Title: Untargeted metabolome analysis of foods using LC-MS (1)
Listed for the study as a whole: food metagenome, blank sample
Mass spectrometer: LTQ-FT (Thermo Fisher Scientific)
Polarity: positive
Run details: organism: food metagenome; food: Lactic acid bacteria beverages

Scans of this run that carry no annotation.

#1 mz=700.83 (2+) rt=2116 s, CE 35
961.4243 -> 7
751.5829 -> 5
586.9846 -> 100

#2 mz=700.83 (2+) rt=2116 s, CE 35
961.4963 -> 6
587.0667 -> 100

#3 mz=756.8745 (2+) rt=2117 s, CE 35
1245.5258 -> 5
1244.5620 -> 8
1228.6678 -> 11
1227.6846 -> 20
1226.7363 -> 4
1117.5198 -> 16
1116.5375 -> 27
1067.4346 -> 4
971.6208 -> 7
970.5185 -> 52
969.4855 -> 98
953.5508 -> 4
882.6473 -> 10
841.0504 -> 5
748.4247 -> 12
743.6057 -> 4
742.8199 -> 8
739.5547 -> 9
733.7328 -> 4
691.3734 -> 5
684.5909 -> 7
683.7532 -> 10
682.7169 -> 100
674.6109 -> 5
673.6382 -> 60
660.8915 -> 4
660.0759 -> 6
632.9289 -> 14
631.4372 -> 5
614.2559 -> 5
545.4213 -> 26
544.3519 -> 87
397.3102 -> 12
269.2292 -> 13

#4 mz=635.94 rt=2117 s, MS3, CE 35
626.9933 -> 65
618.0715 -> 70
609.0976 -> 100
603.5944 -> 4
602.8953 -> 8
600.0199 -> 5
594.0758 -> 56

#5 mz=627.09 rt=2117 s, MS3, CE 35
618.0429 -> 9
609.0732 -> 100
603.0796 -> 10
599.9169 -> 9
594.0433 -> 48

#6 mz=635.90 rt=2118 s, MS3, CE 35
627.0375 -> 50
617.9661 -> 49
609.1894 -> 100
603.0766 -> 11
599.9334 -> 4
594.6087 -> 10
593.9733 -> 45
561.0380 -> 7

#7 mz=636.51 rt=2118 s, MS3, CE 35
627.0182 -> 100
617.9768 -> 44
610.0515 -> 8
609.1613 -> 64
603.2525 -> 14
600.0066 -> 4
594.9717 -> 5
594.1375 -> 35
561.1456 -> 6

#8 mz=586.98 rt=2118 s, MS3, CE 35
578.8823 -> 5
578.1115 -> 37
570.1368 -> 13
569.0881 -> 13
538.9547 -> 8
538.2982 -> 42
529.6721 -> 21
482.4942 -> 6
481.3892 -> 100
479.4526 -> 9
478.2794 -> 31
472.3092 -> 7
463.4369 -> 12
462.3050 -> 30
424.5073 -> 8
422.2311 -> 24
405.3568 -> 7
404.7526 -> 9
394.5693 -> 19
377.2727 -> 17
364.2567 -> 7
363.2607 -> 30
308.8878 -> 44
307.2143 -> 11
296.3451 -> 7
291.1871 -> 8
269.2067 -> 6
212.1148 -> 83
195.0014 -> 9
184.1953 -> 7

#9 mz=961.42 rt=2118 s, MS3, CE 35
801.3091 -> 87
599.3291 -> 100
461.2546 -> 98

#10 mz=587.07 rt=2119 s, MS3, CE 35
578.4003 -> 13
569.7142 -> 21
568.9996 -> 38
568.0823 -> 5
538.6851 -> 12
530.0751 -> 6
520.8326 -> 10
481.4110 -> 100
479.6046 -> 4
478.3821 -> 14
472.3992 -> 9
462.3405 -> 5
458.3853 -> 6
435.4111 -> 6
423.4497 -> 12
421.8845 -> 7
415.2915 -> 6
405.4203 -> 10
394.7846 -> 10
394.1305 -> 9
377.3814 -> 6
363.3386 -> 29
309.1400 -> 7
291.9017 -> 4
264.1845 -> 7
212.1689 -> 79

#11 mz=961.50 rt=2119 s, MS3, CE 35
943.5648 -> 100
932.5101 -> 5
856.5585 -> 4
751.7130 -> 4
750.9871 -> 18
746.2918 -> 4
632.8305 -> 4
604.9836 -> 5
599.4301 -> 54
563.3752 -> 5
363.5052 -> 5
358.8510 -> 6

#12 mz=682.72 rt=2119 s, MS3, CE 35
674.1309 -> 69
664.8961 -> 28
659.9376 -> 100
614.0338 -> 47
384.4201 -> 18

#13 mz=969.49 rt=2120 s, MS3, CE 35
952.4814 -> 100
951.7325 -> 43
941.6382 -> 15
935.5693 -> 12
925.4932 -> 12
924.6711 -> 12
858.5030 -> 33
842.5901 -> 7
841.4877 -> 9
823.4174 -> 4
815.4456 -> 26
759.2590 -> 34
744.4190 -> 18
730.8570 -> 6
727.3391 -> 5
726.0460 -> 8
718.3632 -> 31
716.2512 -> 13
704.3835 -> 25
635.6362 -> 12
631.0255 -> 5
628.4681 -> 7
613.1220 -> 11
611.1544 -> 6
607.6442 -> 12
590.3100 -> 9
573.2007 -> 13
555.3530 -> 7
545.5515 -> 4
531.5826 -> 5
528.7503 -> 8
479.6651 -> 5

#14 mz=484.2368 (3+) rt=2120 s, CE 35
645.1238 -> 39
636.0499 -> 100
627.0487 -> 39
618.0461 -> 9
609.2382 -> 5
472.4655 -> 11
459.8410 -> 4
430.4262 -> 5
424.3900 -> 28
418.4221 -> 24
412.4759 -> 5

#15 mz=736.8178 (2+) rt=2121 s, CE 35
719.0220 -> 8
687.9346 -> 8
679.0016 -> 15
655.9081 -> 100
647.6212 -> 8
646.8404 -> 63
637.8649 -> 13
628.8924 -> 20
613.7806 -> 7
597.8597 -> 6
555.8356 -> 6

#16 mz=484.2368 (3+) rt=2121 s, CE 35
645.6190 -> 20
644.9028 -> 23
637.0543 -> 7
636.1292 -> 100
627.5543 -> 18
626.8372 -> 27
472.4429 -> 9
430.5742 -> 8
424.4592 -> 31
418.4764 -> 17
412.6259 -> 9

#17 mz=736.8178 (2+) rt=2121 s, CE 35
1002.3804 -> 5
904.3339 -> 4
719.0793 -> 20
688.5273 -> 11
687.9037 -> 17
679.2170 -> 12
656.4771 -> 50
655.8748 -> 100
647.0128 -> 83
638.0082 -> 12
637.0043 -> 4
629.4940 -> 12
628.8395 -> 11
628.2256 -> 4
620.4643 -> 4
614.4766 -> 4
613.8638 -> 9
607.1999 -> 11
598.2178 -> 8
580.2536 -> 6
575.0598 -> 5

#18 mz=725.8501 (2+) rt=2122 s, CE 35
786.9360 -> 5
716.9304 -> 7
716.1453 -> 5
713.0828 -> 5
708.6934 -> 10
707.8995 -> 85
685.7861 -> 9
635.9170 -> 7
627.2690 -> 9
617.9772 -> 100
609.0880 -> 24
603.0272 -> 75
593.8702 -> 6
569.9964 -> 11
563.8842 -> 12

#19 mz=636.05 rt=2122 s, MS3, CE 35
627.0425 -> 100
618.5080 -> 25
617.8775 -> 52
609.5212 -> 45
608.9065 -> 83
603.1345 -> 8
599.9188 -> 12
594.1454 -> 51
560.9506 -> 12
554.9680 -> 16

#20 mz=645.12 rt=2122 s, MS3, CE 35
636.0992 -> 51
627.0507 -> 85
618.2415 -> 100
609.2872 -> 20
603.1340 -> 57
563.9869 -> 7

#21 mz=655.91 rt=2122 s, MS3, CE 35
646.9763 -> 60
638.4778 -> 30
637.8571 -> 100
632.3936 -> 11
628.9549 -> 58
613.9599 -> 19
606.9762 -> 52
605.0707 -> 41
597.8855 -> 25
588.9844 -> 18
580.0640 -> 11
573.4538 -> 27
565.9473 -> 23
556.4392 -> 20
555.8327 -> 23
546.8777 -> 92
513.8123 -> 49
497.8824 -> 11
472.2726 -> 4

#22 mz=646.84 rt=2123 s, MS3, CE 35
628.9012 -> 100
621.4910 -> 52
620.0939 -> 65
613.9329 -> 56
609.3657 -> 21
597.9178 -> 62
589.5192 -> 31
555.3199 -> 28
546.7845 -> 84
511.4989 -> 9
497.9746 -> 53
480.5143 -> 38
479.8010 -> 30

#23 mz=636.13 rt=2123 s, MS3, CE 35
626.9933 -> 100
618.4933 -> 35
617.8627 -> 27
609.1370 -> 97
603.1432 -> 13
599.9564 -> 5
594.5129 -> 27
593.9003 -> 14
561.1154 -> 17

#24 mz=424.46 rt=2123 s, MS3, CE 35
415.3245 -> 9
413.4947 -> 21
412.5935 -> 100
406.9259 -> 13
403.0187 -> 28
400.1570 -> 69
396.8493 -> 19
395.7768 -> 33
393.2676 -> 16
392.4057 -> 8
380.2123 -> 5
370.7945 -> 22
354.4237 -> 4
353.1563 -> 10
225.0478 -> 11
207.0347 -> 5
136.7985 -> 5

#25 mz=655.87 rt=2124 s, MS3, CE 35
646.8833 -> 42
639.0051 -> 12
638.0034 -> 100
629.2385 -> 12
620.8685 -> 4
619.9628 -> 23
614.4545 -> 15
613.8118 -> 23
611.3975 -> 10
607.8459 -> 6
607.1771 -> 44
598.6293 -> 19
597.9464 -> 39
589.5786 -> 6
588.8229 -> 5
581.0123 -> 9
575.3527 -> 5
574.4205 -> 7
573.0953 -> 5
555.8160 -> 19
546.7874 -> 14
537.6239 -> 12
514.1657 -> 5
507.0537 -> 8
506.0518 -> 4
498.5366 -> 12
479.8688 -> 4
432.3449 -> 7
411.4782 -> 9
383.5616 -> 8
291.2368 -> 5
269.1963 -> 8

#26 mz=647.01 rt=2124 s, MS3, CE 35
638.2350 -> 5
628.9698 -> 71
620.3110 -> 14
614.5048 -> 15
613.8080 -> 37
598.1307 -> 100
589.4128 -> 16
579.9921 -> 12
565.1367 -> 20
555.6810 -> 13
546.8452 -> 33
529.3300 -> 6
514.7344 -> 4
513.9468 -> 13
512.2097 -> 4
498.0609 -> 5
465.5905 -> 10
225.0993 -> 4

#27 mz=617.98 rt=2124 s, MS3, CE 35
609.2055 -> 100
487.5278 -> 18
263.0534 -> 7

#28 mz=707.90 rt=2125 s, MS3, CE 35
687.3439 -> 4
665.9017 -> 10
618.4246 -> 17
617.8211 -> 100
608.8557 -> 72
603.1451 -> 33
234.2635 -> 9

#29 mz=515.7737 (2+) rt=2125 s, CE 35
898.6061 -> 16
587.3651 -> 100
569.4244 -> 9
444.2869 -> 79

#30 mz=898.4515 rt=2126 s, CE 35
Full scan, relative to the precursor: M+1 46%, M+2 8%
881.5200 -> 11
880.5682 -> 23
766.4364 -> 100
748.5026 -> 16
656.3935 -> 80
653.3942 -> 4
569.4434 -> 68
552.5947 -> 6
524.3574 -> 9
